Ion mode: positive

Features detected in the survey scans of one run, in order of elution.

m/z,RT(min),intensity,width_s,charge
632.199,11.23,2.1e1,6,-
580.287,11.24,2.7e1,7,-
101.072,11.24,1.3e1,5,-
602.265,11.24,7.1e0,5,-
241.881,11.25,9.4e0,3,-
144.984,11.25,9.1e0,7,-
261.219,11.26,1.8e1,4,-
560.366,11.26,1.0e1,4,-
537.293,11.27,2.7e1,6,-
354.268,11.27,2.5e1,6,-
111.982,11.27,1.3e1,5,-
522.018,11.28,7.0e0,4,-
505.263,11.30,2.2e1,4,-
115.964,11.31,2.6e1,14,-
171.996,11.32,8.1e0,5,-
101.009,11.32,7.1e0,3,-
186.958,11.33,3.5e1,5,-
523.284,11.33,2.6e1,5,-
111.522,11.33,2.4e1,4,-
112.517,11.33,1.5e1,6,-
580.293,11.34,2.5e1,4,-
145.961,11.34,1.3e1,6,-
184.982,11.36,1.9e1,6,-
333.248,11.37,5.2e1,4,-
275.206,11.37,8.1e0,3,-
145.965,11.38,8.4e0,4,-
101.505,11.38,6.1e0,4,-
125.976,11.39,8.7e0,7,-
470.145,11.39,8.1e0,4,-
101.069,11.40,1.5e1,3,-
563.183,11.40,1.4e1,3,-
619.233,11.40,1.4e1,8,-
469.225,11.41,4.7e1,10,-
130.965,11.41,2.1e1,9,-
412.204,11.41,1.4e1,4,-
482.302,11.41,7.1e0,3,-
489.257,11.42,1.9e1,4,-
128.953,11.42,3.6e1,14,-
112.958,11.42,1.0e1,3,-
537.302,11.43,2.8e1,7,-
637.205,11.43,1.6e1,5,-
117.966,11.43,1.4e1,5,-
112.519,11.44,1.6e1,6,-
634.175,11.44,9.1e0,3,-
528.253,11.44,7.1e0,5,-
141.962,11.45,4.8e1,9,-
336.266,11.45,3.0e1,6,-
580.273,11.45,2.3e1,4,1
130.011,11.47,9.1e0,4,-
523.285,11.48,2.7e1,4,-
337.270,11.48,1.9e1,3,-
138.971,11.48,6.1e0,4,-
261.225,11.49,4.1e1,5,-
497.306,11.49,3.1e1,13,-
515.319,11.49,1.3e1,7,-
261.220,11.50,4.1e1,5,-
184.981,11.51,2.7e1,5,-
532.344,11.52,3.9e1,8,-
140.997,11.52,1.5e1,6,-
113.011,11.52,1.2e1,5,-
471.139,11.52,1.2e1,9,-
112.964,11.53,9.3e0,5,-
141.958,11.53,4.8e1,5,-
538.307,11.53,2.0e1,4,-
575.229,11.54,7.1e0,5,-
460.280,11.55,1.1e1,5,-
159.965,11.55,1.0e1,7,-
559.185,11.55,8.1e0,3,-
154.997,11.56,2.0e1,4,-
111.522,11.56,1.8e1,4,-
527.239,11.56,1.5e1,6,-
101.012,11.57,6.1e0,7,-
300.979,11.57,6.1e0,4,-
569.228,11.58,1.8e1,10,-
114.965,11.58,6.1e0,5,-
333.242,11.59,5.5e1,10,-
261.221,11.59,3.5e1,3,-
488.239,11.59,3.5e1,5,-
140.991,11.59,1.9e1,10,-
577.217,11.59,1.0e1,4,-
467.108,11.59,7.5e0,2,-
126.963,11.59,6.1e0,3,-
115.964,11.59,2.4e1,9,-
288.637,11.59,7.1e0,3,-
243.214,11.60,1.3e1,6,-
241.188,11.60,7.1e0,4,-
469.232,11.61,3.8e1,3,-
597.300,11.61,2.5e1,4,-
145.948,11.62,1.1e1,3,-
354.271,11.63,3.3e1,6,-
186.963,11.63,3.0e1,7,-
337.272,11.64,5.3e1,13,-
571.227,11.64,1.2e1,4,-
141.964,11.64,5.0e1,3,-
412.198,11.64,1.2e1,5,-
159.969,11.64,9.1e0,3,-
309.203,11.65,1.0e1,7,-
157.999,11.66,2.0e1,5,-
114.016,11.68,6.1e0,15,-
139.988,11.69,4.2e1,25,-
338.278,11.69,1.9e1,6,-
153.985,11.69,7.7e0,3,-
130.968,11.70,1.9e1,20,-
561.257,11.70,1.0e1,3,-
112.088,11.70,7.5e0,3,-
138.978,11.70,6.1e0,5,-
110.515,11.70,6.1e0,6,-
1103.291,11.70,1.4e1,4,2
633.202,11.70,7.1e0,5,-
101.075,11.71,9.1e0,4,-
165.980,11.71,8.0e0,3,-
1470.463,11.71,6.1e0,5,-
579.282,11.72,4.2e1,4,-
286.122,11.72,1.1e1,2,-
650.192,11.72,7.1e0,5,-
532.346,11.73,3.1e1,2,-
169.982,11.73,1.1e1,5,-
261.222,11.74,2.9e1,7,-
1103.575,11.74,1.1e1,7,-
522.277,11.75,4.3e1,5,-
111.519,11.75,3.3e1,39,-
100.012,11.75,1.1e1,18,-
1102.799,11.75,9.1e0,9,-
496.341,11.78,3.1e1,3,-
102.090,11.78,6.1e0,7,-
158.005,11.79,1.8e1,26,-
141.002,11.79,1.4e1,4,-
182.977,11.81,2.3e1,4,-
100.012,11.81,1.1e1,18,-
113.964,11.82,5.0e1,38,1
101.074,11.82,1.1e1,3,-
140.958,11.82,8.7e0,5,-
116.974,11.82,6.1e0,4,-
158.962,11.83,5.0e1,22,-
128.954,11.83,3.1e1,26,-
597.310,11.83,1.8e1,2,-
111.985,11.83,1.2e1,5,-
165.986,11.83,8.1e0,4,-
336.273,11.85,9.5e0,5,-
748.541,11.85,9.1e0,3,-
156.995,11.85,9.1e0,4,-
141.960,11.86,4.6e1,12,-
115.964,11.86,2.1e1,5,-
101.070,11.86,1.6e1,9,-
101.506,11.86,8.1e0,8,-
184.987,11.88,3.7e1,21,-
115.968,11.88,2.5e1,6,-
117.962,11.88,1.1e1,10,-
572.429,11.90,2.1e1,4,-
261.221,11.91,7.1e0,5,-
112.516,11.92,2.2e1,14,-
616.463,11.92,1.2e1,4,-
433.224,11.92,2.3e1,6,-
128.949,11.92,1.9e1,8,-
117.960,11.93,1.3e1,9,-
111.980,11.93,9.5e0,5,-
100.012,11.94,1.3e1,4,-
528.408,11.96,3.9e1,10,-
423.324,11.96,2.6e1,4,-
417.256,11.97,6.5e0,4,-
484.381,11.97,5.0e1,13,-
366.319,11.97,4.1e1,13,-
529.404,11.97,9.1e0,3,-
159.965,11.97,6.1e0,8,-
445.308,11.98,3.9e1,9,-
455.376,11.98,1.5e1,3,-
440.363,11.99,4.9e1,5,-
111.518,12.00,3.1e1,3,-
137.962,12.00,1.5e1,3,-
410.349,12.01,3.3e1,7,-
141.987,12.01,2.2e1,4,-
499.389,12.01,7.1e0,6,-
291.248,12.02,3.0e1,4,-
130.970,12.03,1.7e1,4,-
440.356,12.03,5.3e1,15,-
140.995,12.03,2.2e1,8,-
130.007,12.03,9.1e0,7,-
139.989,12.04,3.9e1,3,-
112.516,12.04,2.4e1,13,-
459.327,12.04,1.8e1,6,-
142.986,12.04,1.4e1,4,-
498.392,12.05,2.4e1,6,-
144.986,12.06,1.0e1,4,-
490.247,12.06,9.8e0,4,-
572.428,12.07,2.9e1,9,-
241.887,12.07,1.5e1,6,-
145.957,12.07,1.2e1,4,-
140.956,12.07,9.1e0,6,-
169.976,12.07,7.1e0,5,-
140.999,12.08,2.4e1,3,-
394.350,12.08,1.9e1,5,-
410.352,12.09,4.6e1,8,-
101.505,12.09,7.1e0,12,-
528.412,12.10,3.1e1,3,-
128.950,12.10,2.0e1,5,-
441.351,12.10,1.4e1,3,-
529.400,12.10,1.3e1,4,-
100.011,12.10,1.1e1,3,-
580.292,12.10,9.5e0,4,-
169.980,12.10,6.1e0,4,-
336.298,12.11,3.9e1,4,-
115.964,12.11,2.3e1,12,-
512.404,12.12,1.6e1,8,-
467.362,12.12,1.3e1,4,-
468.383,12.13,3.5e1,10,-
579.300,12.13,2.6e1,4,-
113.964,12.14,3.7e1,13,-
425.359,12.14,1.2e1,6,-
424.361,12.15,5.1e1,12,-
313.236,12.15,2.3e1,5,-
112.964,12.15,1.1e1,5,-
503.332,12.15,8.1e0,6,-
379.305,12.16,4.3e1,4,-
445.313,12.16,3.6e1,6,-
394.343,12.16,2.0e1,5,-
441.360,12.16,1.7e1,8,-
130.964,12.16,1.6e1,7,-
337.284,12.16,1.1e1,5,-
357.265,12.17,5.3e1,4,-
291.255,12.17,2.0e1,4,-
153.958,12.17,6.9e0,3,-
139.989,12.19,5.0e1,8,-
523.359,12.19,4.0e1,7,-
493.322,12.19,9.1e0,4,-
186.966,12.19,3.5e1,5,-
113.965,12.20,3.6e1,15,-
182.974,12.20,2.7e1,5,-
358.266,12.20,8.1e0,4,-
184.984,12.21,3.5e1,12,-
143.957,12.21,3.0e1,13,-
140.995,12.23,2.5e1,10,-
110.018,12.24,4.1e1,65,-
455.290,12.24,2.2e1,6,-
138.976,12.24,7.1e0,4,-
165.986,12.25,1.6e1,10,-
523.350,12.26,3.7e1,4,-
130.968,12.26,1.6e1,8,-
112.957,12.26,1.3e1,3,-
114.969,12.26,7.1e0,5,-
163.987,12.27,6.5e0,3,-
112.518,12.29,2.2e1,7,-
241.888,12.29,1.6e1,6,-
143.961,12.30,3.3e1,12,-
579.285,12.30,2.8e1,8,-
165.992,12.30,1.5e1,3,-
114.014,12.30,6.1e0,3,-
100.508,12.31,4.7e1,64,-
101.068,12.31,1.4e1,7,-
165.983,12.31,1.3e1,3,-
113.969,12.32,3.5e1,5,-
137.968,12.33,1.4e1,6,-
144.983,12.33,9.1e0,4,-
111.980,12.34,8.4e0,9,-
145.956,12.35,1.4e1,5,-
336.266,12.36,1.1e1,5,-
523.354,12.37,3.4e1,6,-
100.013,12.38,1.5e1,7,-
380.341,12.38,1.5e1,7,-
111.983,12.39,1.1e1,6,-
182.190,12.39,6.1e0,4,-
101.507,12.40,9.1e0,10,-
138.979,12.40,7.1e0,4,-
117.960,12.41,1.3e1,6,-
394.355,12.41,7.9e0,3,-
101.072,12.42,1.6e1,8,-
115.966,12.43,3.1e1,23,-
113.015,12.43,2.7e1,20,-
124.963,12.44,7.1e0,4,-
401.265,12.44,6.1e0,4,-
101.011,12.46,1.0e1,6,-
114.019,12.47,6.5e0,5,-
557.435,12.48,7.1e0,8,-
165.989,12.50,2.1e1,3,-
600.440,12.50,6.1e0,4,-
114.013,12.52,7.1e0,8,-
512.407,12.52,1.9e1,8,-
143.961,12.54,3.8e1,11,-
182.966,12.54,2.7e1,10,-
138.970,12.54,1.2e1,4,-
102.028,12.55,7.1e0,5,-
243.886,12.56,1.8e1,6,-
101.009,12.56,1.2e1,7,-
336.278,12.56,7.1e0,5,-
401.279,12.56,6.1e0,4,-
113.965,12.57,3.6e1,40,-
149.024,12.57,2.2e1,12,-
137.957,12.57,1.4e1,5,-
111.977,12.57,1.3e1,4,-
158.967,12.57,4.0e1,7,-
480.307,12.57,1.4e1,4,-
473.348,12.57,1.2e1,3,-
454.383,12.57,6.1e0,5,-
128.954,12.58,1.8e1,8,-
143.959,12.59,4.1e1,7,-
523.363,12.60,3.0e1,4,-
169.983,12.60,6.1e0,2,-
139.026,12.60,6.1e0,6,-
112.518,12.61,2.2e1,13,-
101.510,12.61,9.1e0,4,-
313.906,12.61,9.1e0,5,-
157.002,12.61,6.2e0,3,-
182.970,12.62,2.2e1,7,-
517.369,12.62,8.1e0,5,-
141.960,12.63,5.2e1,4,-
523.351,12.63,2.4e1,4,-
158.004,12.63,1.5e1,9,-
336.304,12.63,8.3e0,4,-
115.965,12.64,3.2e1,12,-
165.986,12.64,1.5e1,10,-
241.884,12.65,2.1e1,4,-
512.414,12.65,1.9e1,11,-
258.895,12.65,9.1e0,2,-
241.890,12.67,1.7e1,5,-
101.068,12.67,1.5e1,5,-
163.982,12.67,9.1e0,7,-
223.988,12.68,1.7e1,11,-
130.009,12.68,7.9e0,4,-
474.335,12.68,7.1e0,3,-
144.985,12.68,1.5e1,4,-
438.369,12.68,8.1e0,3,-
117.958,12.69,1.6e1,5,-
154.972,12.69,1.5e1,4,-
139.021,12.69,8.1e0,3,-
337.260,12.70,7.1e0,3,-
149.954,12.70,7.1e0,4,-
429.324,12.71,2.7e1,4,-
165.986,12.71,1.5e1,10,-
101.510,12.71,1.0e1,4,-
138.970,12.71,8.8e0,5,-
469.389,12.71,7.1e0,5,-
128.952,12.72,2.0e1,6,-
140.995,12.73,2.7e1,12,-
100.011,12.73,1.7e1,10,-
207.014,12.73,1.0e1,3,-
143.961,12.74,4.1e1,4,-
141.990,12.75,2.3e1,4,-
313.906,12.75,9.1e0,4,-
130.012,12.75,9.1e0,7,-
114.017,12.76,6.1e0,6,-
113.019,12.77,2.4e1,3,-
473.343,12.77,2.0e1,8,-
111.981,12.77,8.0e0,6,-
185.993,12.78,7.1e0,5,-
295.905,12.79,7.1e0,2,-
101.972,12.79,6.1e0,3,-
158.962,12.80,3.2e1,4,-
153.956,12.80,6.1e0,5,-
424.360,12.81,1.9e1,4,-
223.990,12.81,1.5e1,4,-
430.324,12.81,1.3e1,4,-
363.307,12.82,1.6e1,5,-
468.382,12.83,2.0e1,6,-
429.318,12.84,3.3e1,15,-
158.004,12.85,1.8e1,7,-
245.879,12.85,1.3e1,5,-
101.505,12.85,8.4e0,5,-
429.312,12.87,3.6e1,5,-
115.963,12.87,3.0e1,8,-
101.072,12.87,1.6e1,13,-
145.959,12.88,1.8e1,5,-
100.011,12.88,1.8e1,12,-
111.520,12.90,4.4e1,72,-
363.307,12.90,1.8e1,4,-
614.476,12.90,7.1e0,4,-
112.518,12.91,3.1e1,37,-
140.996,12.91,3.0e1,11,-
144.983,12.91,1.9e1,10,-
101.962,12.92,7.1e0,4,-
115.966,12.93,2.6e1,3,-
385.292,12.93,2.4e1,3,-
424.363,12.93,1.2e1,5,-
137.965,12.94,1.2e1,17,-
531.395,12.95,1.8e1,4,-
101.012,12.95,6.1e0,5,-
153.954,12.96,7.1e0,4,-
115.969,12.96,2.5e1,6,-
145.953,12.96,2.1e1,10,-
895.488,12.97,1.0e1,3,-
549.402,12.97,7.1e0,4,-
335.261,12.98,1.8e1,10,-
491.282,12.98,1.1e1,4,-
430.318,12.98,6.1e0,6,-
408.369,12.99,2.0e1,9,-
429.322,12.99,1.9e1,5,-
165.989,12.99,1.7e1,5,-
101.069,13.01,1.7e1,7,-
144.985,13.01,1.4e1,3,-
101.009,13.02,1.0e1,7,-
639.173,13.02,6.1e0,4,-
385.286,13.04,1.6e1,4,-
531.394,13.06,2.8e1,6,1
102.123,13.06,6.7e0,3,-
284.906,13.07,1.1e1,6,-
140.999,13.07,2.7e1,4,-
141.987,13.09,2.7e1,8,-
102.093,13.09,7.1e0,3,-
141.960,13.10,3.8e1,5,-
465.216,13.10,1.6e1,5,-
380.329,13.10,1.2e1,5,-
101.071,13.11,1.8e1,8,-
